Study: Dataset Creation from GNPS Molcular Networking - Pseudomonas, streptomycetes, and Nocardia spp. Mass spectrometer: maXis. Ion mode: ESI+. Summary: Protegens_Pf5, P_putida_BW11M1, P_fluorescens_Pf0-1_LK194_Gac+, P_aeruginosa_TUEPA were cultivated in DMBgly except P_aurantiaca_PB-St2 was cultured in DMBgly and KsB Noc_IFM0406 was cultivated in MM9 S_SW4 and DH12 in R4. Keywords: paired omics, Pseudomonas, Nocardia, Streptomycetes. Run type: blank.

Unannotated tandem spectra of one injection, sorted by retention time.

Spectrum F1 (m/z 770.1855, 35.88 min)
Mass	abundance
770.1830	1.00
117.0910	0.32
81.0312	0.25
103.0756	0.23
99.0807	0.17
89.0599	0.15
491.3190	0.15
665.4448	0.15
723.4874	0.14
101.0597	0.14
447.2935	0.14
129.0911	0.13
115.0758	0.13
87.0439	0.13
549.3607	0.13
505.3345	0.13
59.0491	0.13
433.2768	0.13
607.4026	0.12
186.1243	0.12
709.4684	0.11
563.3775	0.11

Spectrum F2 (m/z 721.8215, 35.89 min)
Mass	abundance
589.4807	1.00
590.4841	0.32
721.8193	0.19
117.0912	0.10
81.0312	0.08
447.2927	0.06
99.0808	0.06
59.0487	0.05
505.3349	0.05
208.1373	0.05
591.4883	0.05
186.1241	0.05
103.0754	0.05
73.0281	0.04
482.3153	0.04
175.1332	0.04
89.0597	0.04
563.3783	0.04
665.4463	0.04
491.3201	0.04
431.2803	0.04
621.4188	0.04

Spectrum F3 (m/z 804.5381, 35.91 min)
Mass	abundance
117.0911	1.00
103.0756	0.74
115.0756	0.65
99.0805	0.56
81.0313	0.54
804.5380	0.52
607.4033	0.51
665.4458	0.47
101.0598	0.45
709.4716	0.42
175.1327	0.41
549.3598	0.40
491.3191	0.40
593.3878	0.40
651.4287	0.36
59.0489	0.35
179.1164	0.35
433.2779	0.34
563.3774	0.34
723.4877	0.33
447.2939	0.33
505.3336	0.32

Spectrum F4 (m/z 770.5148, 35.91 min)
Mass	abundance
770.5173	1.00
117.0914	0.25
99.0805	0.16
103.0756	0.16
607.4036	0.14
87.0441	0.13
59.0491	0.13
81.0311	0.13
175.1334	0.12
505.3342	0.11
89.0596	0.10
651.4291	0.10
549.3615	0.10
491.3188	0.10
447.2933	0.10
621.4180	0.09
709.4701	0.09
101.0599	0.09
389.2513	0.09
115.0752	0.09
723.4863	0.08
563.3768	0.08

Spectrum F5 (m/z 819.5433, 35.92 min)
Mass	abundance
819.5505	1.00
117.0909	0.56
103.0756	0.40
81.0311	0.36
99.0805	0.35
549.3618	0.34
665.4434	0.34
607.4022	0.33
89.0597	0.32
115.0754	0.32
101.0601	0.30
491.3195	0.30
433.2774	0.29
709.4719	0.29
651.4304	0.29
447.2928	0.28
59.0490	0.27
593.3875	0.26
535.3446	0.26
87.0440	0.26
505.3351	0.26
73.0286	0.25

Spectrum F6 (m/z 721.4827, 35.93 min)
Mass	abundance
589.4807	1.00
590.4845	0.25
721.4848	0.21
117.0912	0.08
81.0311	0.08
103.0751	0.07
186.1243	0.06
99.0805	0.06
447.2928	0.05
433.2759	0.05
389.2503	0.05
665.4438	0.05
563.3749	0.04
549.3599	0.04
591.4879	0.04
607.4055	0.04
621.4185	0.04
115.0755	0.04
505.3334	0.04
482.3136	0.04
491.3183	0.04
233.1755	0.04

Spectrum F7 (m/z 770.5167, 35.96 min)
Mass	abundance
770.5175	1.00
117.0910	0.26
99.0806	0.17
103.0757	0.17
81.0310	0.16
665.4438	0.13
89.0600	0.12
505.3341	0.11
491.3189	0.10
115.0757	0.10
59.0491	0.10
101.0600	0.09
723.4870	0.09
129.0910	0.09
175.1332	0.08
87.0440	0.08
447.2934	0.08
709.4706	0.08
563.3762	0.08
607.4024	0.08
767.5129	0.08
186.1244	0.08

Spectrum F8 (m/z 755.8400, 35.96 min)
Mass	abundance
117.0910	1.00
755.8402	0.76
115.0757	0.60
589.4822	0.53
103.0754	0.52
549.3611	0.51
607.4038	0.50
665.4442	0.50
491.3197	0.47
81.0312	0.47
563.3782	0.44
99.0804	0.43
505.3356	0.42
186.1243	0.40
389.2518	0.38
101.0596	0.37
161.1171	0.37
447.2941	0.36
59.0490	0.35
175.1328	0.35
621.4198	0.33
433.2770	0.33

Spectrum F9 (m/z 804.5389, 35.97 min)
Mass	abundance
117.0912	1.00
804.5398	0.77
115.0754	0.76
103.0754	0.69
607.4042	0.57
99.0804	0.56
491.3184	0.52
593.3871	0.51
549.3619	0.50
89.0595	0.48
433.2781	0.44
101.0602	0.43
81.0312	0.41
709.4736	0.41
665.4462	0.41
651.4268	0.40
767.5105	0.40
723.4851	0.37
447.2924	0.36
59.0493	0.35
175.1340	0.34
505.3338	0.33

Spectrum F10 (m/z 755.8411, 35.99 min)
Mass	abundance
755.8416	1.00
117.0911	0.94
81.0311	0.74
607.4034	0.70
549.3616	0.66
103.0756	0.66
589.4810	0.63
115.0763	0.58
665.4437	0.56
99.0804	0.56
433.2761	0.56
505.3326	0.53
186.1239	0.53
447.2934	0.52
175.1325	0.51
723.4879	0.50
59.0494	0.46
389.2506	0.45
563.3770	0.44
491.3196	0.40
621.4197	0.37
709.4725	0.36

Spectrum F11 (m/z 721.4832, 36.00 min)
Mass	abundance
589.4804	1.00
721.4850	0.34
590.4833	0.30
117.0909	0.12
81.0311	0.08
99.0804	0.08
447.2928	0.08
103.0758	0.06
87.0440	0.06
505.3341	0.06
186.1239	0.06
621.4183	0.06
491.3199	0.06
389.2514	0.05
233.1753	0.05
549.3610	0.05
129.0917	0.05
607.4041	0.05
59.0494	0.05
665.4458	0.05
115.0755	0.05
433.2773	0.05

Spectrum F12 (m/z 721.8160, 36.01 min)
Mass	abundance
589.4808	1.00
721.8191	0.33
590.4837	0.29
117.0916	0.10
81.0314	0.08
99.0801	0.07
447.2927	0.07
505.3348	0.06
103.0756	0.06
389.2494	0.06
186.1241	0.05
621.4191	0.05
129.0912	0.05
549.3621	0.05
563.3771	0.05
665.4445	0.05
491.3189	0.05
59.0489	0.05
115.0753	0.05
460.3009	0.05
87.0442	0.04
89.0598	0.04

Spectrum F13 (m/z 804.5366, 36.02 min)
Mass	abundance
117.0911	1.00
804.5394	0.84
115.0754	0.75
99.0802	0.74
103.0755	0.73
665.4446	0.59
81.0312	0.54
491.3179	0.53
101.0598	0.52
607.4042	0.48
549.3630	0.47
59.0492	0.39
593.3854	0.39
651.4269	0.39
433.2779	0.38
723.4894	0.38
709.4711	0.37
767.5148	0.37
447.2929	0.36
161.1169	0.35
87.0440	0.34
89.0596	0.33

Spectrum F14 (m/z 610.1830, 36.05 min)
Mass	abundance
355.0703	1.00
356.0711	0.40
285.0098	0.39
299.0620	0.39
239.0957	0.35
357.0681	0.26
221.0851	0.24
266.9996	0.14
418.9962	0.13
73.0468	0.12
281.0516	0.12
286.0113	0.10
294.8206	0.08
415.0377	0.07
300.0639	0.07
240.0966	0.06
344.9771	0.06
400.9843	0.06
358.0710	0.05
268.0004	0.05
149.0444	0.05
287.0078	0.05

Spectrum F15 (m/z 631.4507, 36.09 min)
Mass	abundance
563.4650	1.00
564.4678	0.36
90.9768	0.13
565.4721	0.09
299.2582	0.04
321.2406	0.03

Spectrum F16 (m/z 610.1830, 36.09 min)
Mass	abundance
355.0703	1.00
285.0100	0.36
239.0955	0.31
356.0706	0.31
299.0621	0.27
221.0840	0.27
357.0687	0.26
266.9994	0.19
73.0469	0.13
281.0520	0.12
300.0638	0.09
400.9846	0.09
286.0102	0.09
415.0365	0.09
418.9963	0.07
240.0960	0.07
287.0090	0.07
358.0694	0.06
294.8213	0.06
222.0860	0.05
373.0811	0.05
344.9763	0.05

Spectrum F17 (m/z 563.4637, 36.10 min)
Mass	abundance
563.4627	1.00
561.3984	0.52
467.3737	0.32
494.3481	0.23
493.3474	0.19
101.0701	0.17
468.3754	0.15
299.2590	0.14
226.9508	0.14
300.2604	0.13
407.2956	0.13
267.1214	0.12
191.0278	0.11
491.3180	0.10
429.2956	0.10
560.5223	0.10
281.2996	0.10
195.1008	0.08
451.3969	0.08
310.2847	0.08
265.9278	0.07
373.1315	0.07

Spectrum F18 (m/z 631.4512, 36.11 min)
Mass	abundance
563.4649	1.00
564.4681	0.40
90.9767	0.13
565.4719	0.09
321.2402	0.03
299.2584	0.03

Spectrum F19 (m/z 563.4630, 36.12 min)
Mass	abundance
563.4656	1.00
561.3980	0.65
195.0981	0.33
493.3452	0.27
494.3526	0.22
299.2566	0.21
226.9524	0.20
560.4263	0.12
300.2699	0.09
560.5155	0.09
561.4840	0.09
243.1586	0.09
408.2939	0.09
101.0576	0.09
467.3696	0.09
561.5234	0.08
521.3771	0.08
498.3091	0.08
493.3871	0.08
358.1484	0.07
368.2222	0.07
522.3828	0.07

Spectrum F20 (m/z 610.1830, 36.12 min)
Mass	abundance
355.0703	1.00
356.0711	0.38
285.0103	0.36
299.0621	0.34
239.0954	0.25
221.0847	0.23
357.0675	0.23
266.9991	0.15
281.0512	0.13
73.0469	0.13
415.0366	0.09
400.9846	0.09
286.0100	0.08
418.9940	0.08
344.9763	0.07
240.0970	0.06
300.0635	0.06
294.8225	0.06
222.0857	0.06
358.0682	0.05
287.0059	0.05
301.0598	0.05

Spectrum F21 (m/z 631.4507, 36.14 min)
Mass	abundance
563.4651	1.00
564.4678	0.41
90.9769	0.14
565.4723	0.09
321.2401	0.03
299.2588	0.03

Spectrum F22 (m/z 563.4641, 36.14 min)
Mass	abundance
563.4653	1.00
493.3505	0.88
299.2583	0.46
561.3969	0.38
494.3543	0.22
467.3760	0.20
195.1003	0.18
300.2666	0.17
321.2427	0.13
495.3582	0.12
561.4854	0.11
209.1146	0.11
95.0848	0.11
226.9493	0.10
560.5144	0.10
282.2802	0.09
561.5266	0.09
90.9765	0.08
235.1681	0.08
522.3493	0.07
507.3755	0.07
363.1789	0.07

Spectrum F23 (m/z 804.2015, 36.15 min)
Mass	abundance
804.2029	1.00
117.0910	0.94
103.0753	0.73
99.0805	0.69
115.0753	0.58
665.4445	0.55
607.4028	0.53
549.3616	0.53
81.0311	0.52
651.4280	0.50
491.3191	0.49
59.0491	0.48
447.2921	0.47
433.2767	0.41
767.5135	0.41
101.0594	0.39
505.3352	0.38
175.1335	0.37
723.4886	0.37
709.4719	0.36
593.3865	0.35
535.3460	0.35

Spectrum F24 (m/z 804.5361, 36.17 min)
Mass	abundance
804.5414	1.00
117.0912	0.93
99.0804	0.82
491.3185	0.77
115.0753	0.61
103.0754	0.60
433.2764	0.59
723.4863	0.58
81.0310	0.58
447.2930	0.53
549.3608	0.51
607.4042	0.51
665.4459	0.50
101.0596	0.48
709.4738	0.48
505.3357	0.47
59.0490	0.44
651.4293	0.43
389.2508	0.41
186.1241	0.40
535.3441	0.38
563.3763	0.38

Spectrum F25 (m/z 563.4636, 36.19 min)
Mass	abundance
493.3506	1.00
563.4661	0.88
494.3564	0.31
561.3959	0.23
195.0991	0.20
300.2608	0.14
321.2365	0.14
299.2550	0.13
561.4927	0.12
285.2417	0.11
101.0703	0.11
251.1251	0.10
281.2976	0.10
83.0855	0.08
560.5225	0.08
467.3706	0.08
115.1104	0.07
226.9490	0.07
101.0595	0.06
561.3585	0.06
116.0869	0.05
257.0603	0.05

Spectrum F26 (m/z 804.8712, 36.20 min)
Mass	abundance
117.0914	1.00
115.0757	0.87
804.8746	0.75
103.0756	0.66
99.0805	0.59
607.4048	0.58
81.0309	0.55
549.3609	0.53
101.0600	0.52
59.0491	0.52
447.2924	0.50
665.4442	0.49
709.4720	0.47
491.3189	0.46
651.4279	0.45
505.3341	0.41
433.2781	0.40
175.1330	0.37
186.1245	0.37
723.4861	0.36
389.2526	0.33
781.5260	0.32

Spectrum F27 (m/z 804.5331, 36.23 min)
Mass	abundance
117.0912	1.00
804.5399	0.88
115.0757	0.65
103.0756	0.62
607.4023	0.56
99.0804	0.53
549.3603	0.51
491.3191	0.51
81.0312	0.44
433.2773	0.43
665.4465	0.43
593.3870	0.41
563.3762	0.39
505.3351	0.37
723.4878	0.36
709.4701	0.35
59.0489	0.34
161.1175	0.33
175.1323	0.33
389.2522	0.33
621.4170	0.33
186.1246	0.33

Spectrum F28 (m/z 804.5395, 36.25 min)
Mass	abundance
117.0910	1.00
103.0754	0.86
804.5397	0.84
99.0802	0.79
81.0310	0.68
491.3190	0.61
115.0752	0.61
607.4034	0.61
59.0488	0.57
651.4288	0.55
665.4455	0.55
549.3615	0.54
709.4709	0.53
175.1328	0.48
101.0594	0.47
447.2928	0.46
723.4846	0.44
433.2774	0.43
563.3785	0.40
179.1165	0.39
505.3366	0.39
161.1176	0.38

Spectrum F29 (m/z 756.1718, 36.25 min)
Mass	abundance
117.0911	1.00
447.2923	0.90
549.3605	0.88
491.3182	0.79
607.4016	0.77
756.1730	0.76
81.0316	0.76
665.4438	0.68
99.0805	0.66
389.2515	0.63
103.0752	0.61
505.3342	0.61
563.3770	0.55
101.0598	0.52
115.0754	0.52
621.4168	0.49
651.4290	0.48
375.2369	0.45
233.1753	0.44
186.1251	0.42
433.2760	0.42
723.4859	0.42

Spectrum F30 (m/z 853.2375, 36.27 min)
Mass	abundance
117.0911	1.00
103.0752	0.91
115.0752	0.72
101.0595	0.61
99.0810	0.60
491.3208	0.51
651.4286	0.49
549.3591	0.46
433.2784	0.45
186.1243	0.44
161.1172	0.44
175.1333	0.43
767.5133	0.40
709.4698	0.38
535.3475	0.38
593.3871	0.37
665.4454	0.37
723.4888	0.36
607.4047	0.36
87.0806	0.33
87.0438	0.31
97.0648	0.30

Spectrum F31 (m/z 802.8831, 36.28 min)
Mass	abundance
117.0912	1.00
607.4013	0.86
103.0755	0.80
549.3618	0.80
115.0756	0.76
491.3189	0.72
81.0312	0.69
101.0599	0.68
99.0801	0.64
665.4446	0.64
59.0492	0.62
709.4711	0.61
433.2773	0.58
505.3337	0.53
767.5124	0.53
651.4304	0.50
563.3751	0.47
73.0287	0.47
375.2353	0.47
447.2934	0.46
723.4888	0.45
389.2518	0.44

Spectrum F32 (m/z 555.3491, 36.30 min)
Mass	abundance
211.0944	1.00
285.2423	0.69
299.2579	0.68
552.6399	0.64
216.8850	0.61
313.2743	0.42
493.3513	0.36
435.3109	0.35
393.2596	0.34
215.8916	0.26
223.1301	0.25
211.0592	0.25
523.4670	0.24
214.8897	0.22
193.0803	0.18
553.5559	0.16
455.3637	0.16
551.6333	0.16
81.0703	0.15
109.1030	0.15
301.2675	0.14
449.3257	0.14

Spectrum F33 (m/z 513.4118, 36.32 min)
Mass	abundance
513.4128	1.00
406.3464	0.22
407.3503	0.15
448.3932	0.11
392.3297	0.10
449.4003	0.07
420.3658	0.07
216.8880	0.04
408.3552	0.03
393.3332	0.03
434.3799	0.03
421.3651	0.03
477.4341	0.03
511.3976	0.02
394.3410	0.02
478.3882	0.02
254.2471	0.02
133.0887	0.01
197.0018	0.01
70.0665	0.01
206.1987	0.01
213.1251	0.01

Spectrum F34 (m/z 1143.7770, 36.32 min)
Mass	abundance
175.1333	1.00
117.0922	0.98
219.1587	0.88
205.1428	0.78
115.0756	0.75
103.0754	0.71
1143.7833	0.66
101.0595	0.65
233.1741	0.64
191.1286	0.55
89.0599	0.54
161.1166	0.52
281.1844	0.45
323.2116	0.44
249.1685	0.44
217.1448	0.43
101.0961	0.43
266.1791	0.42
173.1168	0.42
277.1995	0.41
223.1423	0.38
228.1521	0.38

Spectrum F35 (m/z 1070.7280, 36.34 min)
Mass	abundance
117.0917	1.00
1070.7301	0.87
89.0596	0.81
147.1015	0.80
103.0753	0.77
101.0599	0.67
281.1838	0.61
205.1437	0.56
191.1269	0.56
219.1590	0.54
101.0962	0.53
59.0488	0.49
233.1747	0.48
99.0807	0.46
231.1583	0.45
175.1331	0.45
259.1733	0.45
115.0754	0.45
272.1794	0.45
288.1935	0.44
199.1308	0.43
161.1161	0.43

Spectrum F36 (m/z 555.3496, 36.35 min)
Mass	abundance
211.0939	1.00
299.2581	0.94
216.8856	0.69
313.2738	0.61
393.2624	0.60
285.2433	0.51
211.0589	0.29
493.3484	0.24
214.8894	0.22
435.3080	0.22
193.0846	0.20
509.3429	0.19
85.1015	0.18
491.3422	0.17
551.6352	0.16
553.6335	0.16
552.5469	0.15
552.6284	0.15
71.0855	0.13
286.2422	0.12
553.5587	0.11
553.2396	0.11

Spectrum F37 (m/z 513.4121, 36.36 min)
Mass	abundance
513.4110	1.00
406.3468	0.24
392.3321	0.17
448.3943	0.12
407.3514	0.09
393.3290	0.07
449.3992	0.05
434.3726	0.03
408.3519	0.03
511.4013	0.02
216.8845	0.02
136.0739	0.02
372.0501	0.02
421.3701	0.02
477.4329	0.02
195.0996	0.02
239.1536	0.02
394.3068	0.02
247.1731	0.02
255.2308	0.02
251.1268	0.02
335.2727	0.02

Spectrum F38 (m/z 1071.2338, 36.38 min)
Mass	abundance
233.1750	1.00
117.0908	0.89
205.1433	0.86
219.1594	0.77
103.0754	0.75
89.0597	0.69
161.1178	0.65
147.1023	0.61
237.1573	0.45
266.1803	0.45
115.0746	0.40
1071.2289	0.39
175.1335	0.38
99.0805	0.36
221.1448	0.35
723.4846	0.35
291.2165	0.34
133.0858	0.34
274.1781	0.32
230.1493	0.32
379.2672	0.32
607.4072	0.31

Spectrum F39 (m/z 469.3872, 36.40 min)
Mass	abundance
469.3862	1.00
89.0597	0.05
391.0164	0.04
183.0986	0.02
212.2368	0.02
229.1457	0.02
87.0410	0.02
467.3476	0.02
247.0598	0.02
411.3476	0.02
124.1217	0.02
252.2695	0.02
373.2362	0.02
79.0541	0.02
132.0846	0.02
346.1938	0.02
467.3221	0.02
294.8252	0.02
74.0619	0.01
90.0622	0.01
430.2953	0.01
81.0671	0.01

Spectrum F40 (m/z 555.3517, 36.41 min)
Mass	abundance
214.8888	1.00
299.2583	0.82
285.2450	0.73
211.0948	0.68
393.2615	0.57
216.8852	0.43
313.2754	0.41
95.0851	0.33
552.6396	0.32
553.6383	0.29
138.0318	0.25
509.3436	0.23
218.8810	0.23
89.0606	0.22
551.6302	0.22
97.0998	0.21
523.4707	0.21
300.2604	0.19
323.1779	0.18
137.1315	0.17
223.1317	0.17
435.3123	0.17

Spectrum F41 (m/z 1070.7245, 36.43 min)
Mass	abundance
117.0913	1.00
89.0596	0.99
103.0759	0.74
219.1589	0.69
99.0804	0.66
1070.7314	0.66
115.0749	0.65
101.0957	0.64
87.0441	0.62
303.1976	0.60
147.1008	0.58
175.1334	0.55
291.2180	0.55
208.1365	0.54
233.1740	0.52
310.2035	0.52
274.1755	0.52
205.1443	0.52
173.1168	0.50
243.1603	0.49
335.2429	0.47
186.1241	0.46

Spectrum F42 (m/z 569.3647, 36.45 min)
Mass	abundance
313.2735	1.00
211.0948	0.94
449.3224	0.56
407.2762	0.39
335.2562	0.30
523.3590	0.25
505.3501	0.24
193.0821	0.24
314.2740	0.23
212.0961	0.22
223.1306	0.20
464.3399	0.18
507.3674	0.17
71.0853	0.16
81.0702	0.14
249.1076	0.14
463.2965	0.14
89.0583	0.14
83.0855	0.14
221.2247	0.14
533.4560	0.14
195.1007	0.13

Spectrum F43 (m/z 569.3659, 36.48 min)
Mass	abundance
211.0946	1.00
313.2739	0.41
407.2749	0.30
193.0842	0.28
71.0850	0.22
449.3238	0.19
195.0997	0.19
335.2546	0.19
463.3399	0.17
314.2800	0.16
101.0731	0.13
295.1517	0.12
408.2780	0.12
463.3002	0.12
351.2156	0.11
257.2515	0.10
123.1167	0.10
505.3570	0.09
223.1292	0.09
109.1002	0.09
237.2213	0.09
95.0851	0.08

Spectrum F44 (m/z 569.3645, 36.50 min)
Mass	abundance
211.0935	1.00
313.2748	0.75
407.2794	0.36
523.3625	0.26
335.2545	0.23
314.2773	0.20
212.0979	0.19
95.0853	0.17
507.3637	0.16
463.3397	0.15
223.1305	0.14
195.1025	0.13
79.0151	0.12
505.3501	0.12
123.1183	0.12
239.1277	0.12
193.0838	0.11
109.1011	0.11
311.2582	0.11
88.0756	0.11
458.3865	0.10
567.5689	0.09

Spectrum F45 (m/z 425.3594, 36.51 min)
Mass	abundance
425.3610	1.00
59.0612	0.07
159.1187	0.07
241.1527	0.07
101.0739	0.07
263.2088	0.07
383.1778	0.07
407.2080	0.06
219.1353	0.06
423.2051	0.06
423.2395	0.05
115.0766	0.05
369.0238	0.05
243.0996	0.05
229.0543	0.04
310.3121	0.04
221.0549	0.04
394.2302	0.04
423.1870	0.03
423.7681	0.03

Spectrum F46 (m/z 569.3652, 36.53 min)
Mass	abundance
211.0939	1.00
313.2747	0.88
407.2751	0.33
335.2561	0.22
449.3222	0.20
267.1213	0.16
314.2773	0.16
523.3599	0.16
211.0586	0.15
193.0843	0.14
505.3446	0.12
507.3694	0.12
97.0999	0.12
212.0986	0.11
463.3383	0.11
524.3644	0.10
101.0702	0.10
450.3269	0.09
195.0985	0.09
88.0757	0.08
285.2458	0.07
477.3500	0.07

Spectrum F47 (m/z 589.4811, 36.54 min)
Mass	abundance
589.4810	1.00
313.2731	0.18
311.2574	0.07
333.2426	0.06
115.0870	0.06
299.2598	0.05
321.2405	0.05
327.2843	0.04
586.5226	0.04
101.0703	0.03
309.3274	0.03
314.2802	0.03
383.3363	0.02
335.2538	0.02
312.2585	0.02
383.3270	0.02
285.1665	0.02
309.2022	0.02
111.1174	0.02
315.2771	0.02
347.2515	0.02
587.5278	0.02

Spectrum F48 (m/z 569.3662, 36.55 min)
Mass	abundance
211.0940	1.00
313.2724	0.66
407.2762	0.37
523.3605	0.32
267.1217	0.31
314.2776	0.26
211.0583	0.22
101.0711	0.22
193.0846	0.22
335.2544	0.20
507.3645	0.20
88.0745	0.18
505.3493	0.17
95.0850	0.16
295.1494	0.15
449.3298	0.15
79.0154	0.15
408.2817	0.14
195.0979	0.13
109.1001	0.12
450.3275	0.11
198.0495	0.10

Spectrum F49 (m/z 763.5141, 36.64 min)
Mass	abundance
101.0708	1.00
117.0912	0.37
81.0308	0.32
103.0758	0.32
102.1279	0.26
99.0801	0.25
389.2528	0.24
59.0491	0.21
89.0588	0.20
101.0595	0.19
607.4044	0.17
505.3334	0.16
491.3188	0.14
563.3792	0.14
665.4421	0.14
73.0278	0.14
87.0443	0.13
115.0750	0.13
447.2939	0.12
723.4836	0.12
129.0909	0.11
433.2785	0.11

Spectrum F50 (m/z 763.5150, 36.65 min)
Mass	abundance
101.0709	1.00
81.0313	0.29
117.0909	0.23
102.1278	0.19
103.0754	0.18
73.0283	0.17
447.2911	0.16
89.0598	0.15
563.3772	0.13
59.0491	0.13
433.2780	0.12
491.3189	0.12
99.0804	0.11
389.2516	0.11
115.0753	0.11
505.3329	0.10
665.4446	0.10
549.3611	0.10
85.0649	0.09
651.4303	0.09
87.0435	0.09
607.4042	0.09

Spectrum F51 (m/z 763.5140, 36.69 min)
Mass	abundance
101.0709	1.00
117.0909	0.28
81.0312	0.27
103.0755	0.27
102.1288	0.26
89.0595	0.22
433.2794	0.22
99.0802	0.19
491.3199	0.18
73.0284	0.16
447.2936	0.16
59.0494	0.15
505.3336	0.15
593.3869	0.15
101.0596	0.15
87.0440	0.14
665.4460	0.14
115.0748	0.14
549.3587	0.14
233.1752	0.13
331.2074	0.12
389.2508	0.11

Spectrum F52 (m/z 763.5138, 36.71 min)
Mass	abundance
101.0708	1.00
117.0910	0.26
59.0490	0.19
103.0755	0.18
81.0312	0.17
102.1281	0.17
99.0803	0.12
89.0601	0.12
87.0438	0.12
73.0286	0.11
433.2770	0.09
505.3333	0.09
447.2932	0.09
115.0760	0.09
491.3179	0.09
389.2510	0.08
549.3600	0.08
375.2354	0.08
331.2085	0.08
233.1752	0.08
85.0648	0.08
563.3771	0.07

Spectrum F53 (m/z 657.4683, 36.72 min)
Mass	abundance
589.4809	1.00
590.4854	0.36
294.8221	0.12
591.4875	0.12
296.8195	0.10
90.9770	0.06
551.3300	0.06
495.2674	0.06
313.2747	0.04
81.0314	0.03
298.8131	0.03
319.8326	0.03
317.8410	0.03
87.0438	0.03
607.3953	0.02
277.2117	0.02
446.9942	0.02
101.0601	0.02
389.2512	0.02
115.0754	0.02

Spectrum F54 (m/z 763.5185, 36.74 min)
Mass	abundance
101.0709	1.00
117.0914	0.20
81.0311	0.16
102.1279	0.14
433.2762	0.13
447.2935	0.13
89.0596	0.11
59.0490	0.11
103.0756	0.10
73.0283	0.10
549.3597	0.09
99.0808	0.09
491.3193	0.09
607.4002	0.09
87.0439	0.07
115.0755	0.07
389.2536	0.07
593.3859	0.07
651.4308	0.06
723.4869	0.06
85.0654	0.06
375.2362	0.06

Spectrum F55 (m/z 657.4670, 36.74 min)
Mass	abundance
589.4800	1.00
590.4838	0.39
90.9767	0.13
591.4879	0.10
495.2649	0.08
296.8209	0.08
294.8190	0.07
551.3295	0.04
81.0310	0.04
446.9934	0.03
319.8353	0.03
298.8163	0.03
313.2728	0.02
277.2141	0.02
317.8367	0.02
335.2549	0.02
117.0913	0.02
311.2559	0.02

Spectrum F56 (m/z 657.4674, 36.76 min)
Mass	abundance
589.4804	1.00
590.4824	0.43
296.8209	0.13
294.8218	0.10
90.9762	0.10
591.4882	0.09
495.2642	0.07
551.3282	0.06
306.8135	0.03
335.2553	0.03
298.8147	0.03
313.2717	0.02
277.2151	0.02
81.0324	0.02

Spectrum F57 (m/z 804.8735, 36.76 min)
Mass	abundance
103.0755	1.00
117.0904	0.99
607.4037	0.78
491.3198	0.75
651.4296	0.68
433.2777	0.64
115.0751	0.62
549.3616	0.62
389.2522	0.59
99.0801	0.59
665.4453	0.59
375.2353	0.58
447.2934	0.58
535.3458	0.57
709.4701	0.54
81.0309	0.50
233.1751	0.48
59.0491	0.47
87.0442	0.44
593.3854	0.43
723.4852	0.43
179.1172	0.42

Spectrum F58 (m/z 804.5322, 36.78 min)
Mass	abundance
117.0911	1.00
103.0754	0.68
99.0801	0.58
549.3599	0.57
491.3179	0.50
115.0749	0.43
447.2929	0.42
101.0602	0.42
389.2492	0.38
89.0593	0.36
607.4033	0.36
651.4291	0.34
59.0492	0.34
219.1593	0.33
804.5378	0.33
81.0314	0.33
87.0443	0.33
175.1331	0.33
709.4714	0.31
723.4861	0.30
375.2353	0.30
505.3342	0.30

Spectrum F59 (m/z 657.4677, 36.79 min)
Mass	abundance
589.4799	1.00
590.4828	0.33
90.9769	0.12
296.8186	0.08
591.4826	0.08
294.8211	0.07
551.3334	0.05
495.2645	0.05
298.8171	0.02
319.8360	0.02
335.2545	0.02
313.2756	0.02
103.0750	0.02

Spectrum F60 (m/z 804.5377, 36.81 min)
Mass	abundance
117.0910	1.00
103.0753	0.96
99.0805	0.84
101.0597	0.83
607.4018	0.75
549.3598	0.74
115.0755	0.71
59.0490	0.69
81.0311	0.68
665.4431	0.68
491.3176	0.61
433.2772	0.58
186.1245	0.58
447.2938	0.58
208.1371	0.56
161.1169	0.55
389.2513	0.54
175.1335	0.52
804.5408	0.50
767.5099	0.49
89.0601	0.49
709.4703	0.48

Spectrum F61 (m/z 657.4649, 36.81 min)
Mass	abundance
589.4811	1.00
590.4837	0.36
90.9771	0.12
591.4886	0.10
296.8180	0.07
294.8232	0.05
551.3283	0.04
592.4883	0.03
495.2647	0.03
446.9965	0.02

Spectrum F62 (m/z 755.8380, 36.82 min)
Mass	abundance
117.0912	1.00
447.2918	0.84
81.0312	0.73
99.0805	0.61
607.4031	0.60
59.0491	0.59
186.1245	0.59
89.0599	0.55
549.3596	0.54
389.2514	0.52
665.4457	0.52
505.3362	0.49
433.2758	0.47
621.4169	0.44
563.3762	0.43
723.4835	0.42
233.1751	0.42
491.3207	0.41
208.1376	0.41
115.0755	0.40
375.2352	0.40
103.0759	0.33

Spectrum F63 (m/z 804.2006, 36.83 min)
Mass	abundance
117.0911	1.00
99.0804	0.67
607.4010	0.62
103.0755	0.61
665.4441	0.54
491.3174	0.52
115.0760	0.52
81.0307	0.51
433.2778	0.50
101.0598	0.49
447.2930	0.49
709.4709	0.43
651.4299	0.42
389.2510	0.42
549.3621	0.42
186.1241	0.41
723.4861	0.41
161.1177	0.40
535.3461	0.39
563.3763	0.39
593.3889	0.37
233.1747	0.36
